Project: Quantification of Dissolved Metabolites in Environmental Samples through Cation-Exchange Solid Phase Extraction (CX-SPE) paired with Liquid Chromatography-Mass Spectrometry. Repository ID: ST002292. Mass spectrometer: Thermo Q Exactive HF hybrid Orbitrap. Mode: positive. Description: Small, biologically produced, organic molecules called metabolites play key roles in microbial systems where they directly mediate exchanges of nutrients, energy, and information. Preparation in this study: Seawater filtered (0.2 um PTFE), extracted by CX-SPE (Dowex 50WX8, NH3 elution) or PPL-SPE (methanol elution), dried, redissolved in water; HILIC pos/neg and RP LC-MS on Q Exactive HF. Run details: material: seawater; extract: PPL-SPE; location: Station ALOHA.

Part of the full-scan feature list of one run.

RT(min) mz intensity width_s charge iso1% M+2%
14.67 60.058 4.7e5 54 - - -
14.69 262.888 5.1e5 6 - - -
14.69 382.837 2.1e5 5 - - -
14.74 215.081 2.9e6 19 - - -
14.79 363.015 3.7e5 8 - - -
14.79 707.997 1.7e5 8 1 19 23
14.79 135.024 1.7e5 9 - - -
14.79 367.971 1.6e5 10 - - -
14.80 133.028 3.4e6 9 - - -
14.80 248.022 1.0e6 8 - - -
14.80 137.983 9.8e5 11 - - -
14.80 144.982 5.3e5 659 - - -
14.80 252.977 3.6e5 11 - - -
14.80 478.009 2.8e5 8 1 8 18
14.80 230.995 2.5e5 8 - - -
14.80 593.003 2.4e5 8 1 11 26
14.80 146.980 2.4e5 388 1 8 -
14.80 244.024 1.7e5 16 1 16 -
14.82 202.997 1.8e5 17 1 16 15
14.93 60.045 1.4e6 252 - - -
14.93 60.058 5.1e5 13 - - -
14.96 125.082 1.6e5 192 - - -
15.00 142.939 6.3e5 34 - - -
15.00 262.888 5.1e5 12 - - -
15.01 382.837 2.1e5 10 - - -
15.03 270.148 1.6e6 11 1 10 6
15.03 75.056 2.1e5 105 - - -
15.05 284.870 1.5e5 20 - - -
15.06 164.921 6.1e5 104 - - -
15.15 204.913 1.6e5 390 - - -
15.16 60.058 4.3e5 8 - - -
15.30 60.058 4.6e5 11 - - -
15.45 234.077 4.4e5 327 - - -
15.45 60.058 4.1e5 4 - - -
15.61 87.092 7.1e5 4 - - -
15.79 60.058 4.7e5 26 - - -
15.94 60.058 4.9e5 17 - - -
16.33 60.058 5.1e5 11 - - -
16.51 60.058 5.0e5 11 - - -
16.53 75.056 1.6e5 7 - - -
